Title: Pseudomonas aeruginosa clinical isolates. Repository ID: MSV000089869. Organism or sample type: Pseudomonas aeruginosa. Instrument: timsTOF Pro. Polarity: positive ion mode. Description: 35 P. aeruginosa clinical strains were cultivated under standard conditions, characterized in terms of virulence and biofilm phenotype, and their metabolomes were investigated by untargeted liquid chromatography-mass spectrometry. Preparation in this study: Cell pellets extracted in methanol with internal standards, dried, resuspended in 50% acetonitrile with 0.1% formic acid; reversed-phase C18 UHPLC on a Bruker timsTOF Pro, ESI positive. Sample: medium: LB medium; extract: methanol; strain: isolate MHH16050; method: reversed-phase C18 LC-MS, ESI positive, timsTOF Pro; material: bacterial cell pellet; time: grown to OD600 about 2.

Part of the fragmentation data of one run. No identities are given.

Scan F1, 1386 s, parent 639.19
MZ = np.array([226.71,91.46,158.95,294.75,638.94,224.70,101.46,292.74,636.88,638.84,228.71,363.10,121.20,637.17])
rel_int = np.array([999,615,233,59,53,38,37,36,34,28,23,22,22,20])

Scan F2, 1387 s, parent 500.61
MZ = np.array([91.46,226.71,158.95,156.95,101.46,105.44,228.71,163.10,122.32,499.06,294.75,91.51,235.88,282.96])
rel_int = np.array([999,921,630,36,34,24,21,19,18,18,18,17,17,16])

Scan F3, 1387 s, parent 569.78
MZ = np.array([226.71,91.46,158.95,569.44,227.71,224.70,294.76,174.04,101.46,363.09,292.74,92.45])
rel_int = np.array([999,312,195,49,45,32,26,25,23,21,16,13])

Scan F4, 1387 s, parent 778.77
MZ = np.array([226.71,91.46,363.09,158.95,431.72,156.95,292.74,500.61,778.67,81.58,294.76,227.71,778.55,70.73])
rel_int = np.array([999,925,234,174,146,91,59,48,47,46,45,43,36,35])

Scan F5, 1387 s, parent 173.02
MZ = np.array([173.02,77.64,105.41,109.43,156.09,106.42,144.14,117.32,130.23,67.74,144.15,131.22,69.72,113.36])
rel_int = np.array([999,171,149,122,77,71,68,62,62,58,53,48,47,47])

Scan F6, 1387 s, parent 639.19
MZ = np.array([226.71,91.46,158.95,363.09,156.95,638.94,636.88,160.94,227.71,292.74,638.85,431.72,184.85,294.75])
rel_int = np.array([999,558,187,66,48,44,38,33,33,31,31,26,25,22])

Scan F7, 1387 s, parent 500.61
MZ = np.array([226.71,91.46,158.95,133.23,171.02,228.74,224.70,63.71,194.92,499.06,454.48,91.48,159.95,186.99])
rel_int = np.array([999,941,824,25,24,23,23,22,22,19,18,18,18,17])

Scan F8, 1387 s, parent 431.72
MZ = np.array([91.46,158.95,226.71,101.46,430.11,227.71,59.82,160.94,156.95,92.45,432.07])
rel_int = np.array([999,911,692,212,34,26,22,14,13,13,12])

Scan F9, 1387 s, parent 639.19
MZ = np.array([226.71,91.46,158.95,638.94,227.71,363.10,224.70,172.03,92.45,324.20,602.43,156.95,636.88,55.84])
rel_int = np.array([999,431,150,56,37,31,22,22,21,21,21,19,19,19])

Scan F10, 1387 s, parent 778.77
MZ = np.array([226.71,91.46,363.09,158.95,294.75,778.67,292.74,431.71,227.71,93.44,776.59,101.46,57.84,156.95])
rel_int = np.array([999,706,166,92,89,81,72,65,43,39,38,35,29,25])

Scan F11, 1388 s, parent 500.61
MZ = np.array([91.46,226.71,158.95,227.71,500.22,55.85,292.74,174.04,107.30,192.92,456.28,216.77,224.70,468.07])
rel_int = np.array([999,962,680,39,35,30,25,24,22,21,21,19,18,18])

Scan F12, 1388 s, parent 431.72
MZ = np.array([91.46,158.95,226.71,101.47,430.10,159.95,70.73,432.07,59.82,86.62])
rel_int = np.array([999,920,554,87,51,29,13,12,12,11])

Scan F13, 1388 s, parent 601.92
MZ = np.array([601.92,602.05,91.45,600.10,83.63,226.70,600.00,602.02,101.46,602.15,209.90,158.95,363.09,226.84])
rel_int = np.array([999,265,158,134,89,77,77,76,75,69,61,58,54,45])

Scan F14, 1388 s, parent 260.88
MZ = np.array([260.88,146.12,260.91,176.96,174.94,147.11,174.97,86.62,89.49,187.93,130.23,159.03])
rel_int = np.array([999,363,211,139,132,129,119,115,115,115,79,69])

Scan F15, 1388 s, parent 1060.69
MZ = np.array([226.71,363.09,778.77,639.19,431.72,848.91,708.86,158.95,294.76,919.28,710.91,779.80,361.06,989.88])
rel_int = np.array([999,368,283,247,231,199,155,148,112,91,86,80,70,68])

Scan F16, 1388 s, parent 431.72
MZ = np.array([91.46,158.95,226.71,101.46,430.10,59.82,102.46,92.45,156.95,159.95,227.71,197.94])
rel_int = np.array([999,966,641,127,68,42,22,16,13,13,13,12])

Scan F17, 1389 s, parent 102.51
MZ = np.array([102.51,58.83,74.72,59.82,72.73,60.81,74.75,102.49])
rel_int = np.array([999,335,277,168,123,54,17,16])

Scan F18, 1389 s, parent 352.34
MZ = np.array([81.58,193.95,150.13,94.48,91.46,209.90,165.06,81.51,136.20,194.95,226.70,216.69,236.85,108.38])
rel_int = np.array([999,424,368,330,293,277,205,108,103,74,63,60,60,57])

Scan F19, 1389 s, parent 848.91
MZ = np.array([91.46,226.71,363.09,158.95,431.72,294.75,292.74,156.95,847.07,848.78,57.84,159.95,569.77,201.88])
rel_int = np.array([999,942,491,280,241,117,85,60,48,42,41,35,35,34])

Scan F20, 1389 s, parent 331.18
MZ = np.array([331.18,99.39,331.12,131.24,156.08,63.71,59.82,177.04,286.96,275.92,125.33,132.23,298.99,67.74])
rel_int = np.array([999,116,96,90,90,86,84,84,82,80,77,77,77,75])

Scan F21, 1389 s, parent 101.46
MZ = np.array([59.82,74.72,58.83,72.72,60.79,101.46,60.81])
rel_int = np.array([999,130,88,34,33,23,20])

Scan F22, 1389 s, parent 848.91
MZ = np.array([91.46,226.71,363.09,158.95,431.72,156.95,294.76,292.74,569.77,294.91,227.71,172.03,846.57,228.71])
rel_int = np.array([999,774,194,172,168,117,105,70,37,29,27,26,26,26])

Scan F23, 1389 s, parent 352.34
MZ = np.array([81.58,193.95,150.13,165.07,91.46,94.48,81.51,158.95,122.28,194.94,156.95,179.98,139.14,129.26])
rel_int = np.array([999,572,227,176,173,159,131,106,88,86,80,65,55,48])

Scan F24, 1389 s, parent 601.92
MZ = np.array([601.92,602.06,91.46,226.71,158.95,600.00,231.88,602.15,271.91,126.26,69.74,91.46,294.76,88.55])
rel_int = np.array([999,272,214,120,71,71,69,65,62,58,57,57,57,53])

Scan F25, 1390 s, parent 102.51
MZ = np.array([102.51,74.72,59.82,58.83,72.73,60.81,73.72,46.92,75.72,45.91])
rel_int = np.array([999,398,389,144,106,86,19,18,13,12])

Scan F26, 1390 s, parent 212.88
MZ = np.array([212.88,169.01,197.89,170.01,155.07,115.33,171.01,144.15,130.27,128.32,144.14,118.32,153.06,116.33])
rel_int = np.array([999,542,417,300,98,95,74,72,67,60,60,50,49,48])

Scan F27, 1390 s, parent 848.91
MZ = np.array([91.46,226.71,363.09,158.95,431.72,156.95,294.75,429.69,174.04,364.10,159.95,292.74,255.94,377.48])
rel_int = np.array([999,772,306,296,150,140,96,79,67,59,54,46,32,30])

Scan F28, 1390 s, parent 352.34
MZ = np.array([81.58,193.95,150.13,91.46,165.07,81.51,94.48,166.07,158.95,57.84,95.48,216.69,278.93,122.28])
rel_int = np.array([999,791,303,226,207,183,176,122,78,77,74,66,64,62])

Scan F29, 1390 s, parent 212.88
MZ = np.array([212.88,169.01,197.90,170.01,155.07,118.32,128.23,171.01,144.15,198.90,93.52,129.22,167.00,145.15])
rel_int = np.array([999,234,206,104,54,42,36,36,35,26,22,21,19,17])

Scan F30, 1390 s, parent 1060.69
MZ = np.array([226.71,363.09,778.77,158.95,294.75,919.28,848.91,708.87,431.72,227.71,849.94,292.74,184.85,295.50])
rel_int = np.array([999,245,226,221,190,101,95,84,81,72,71,69,63,44])
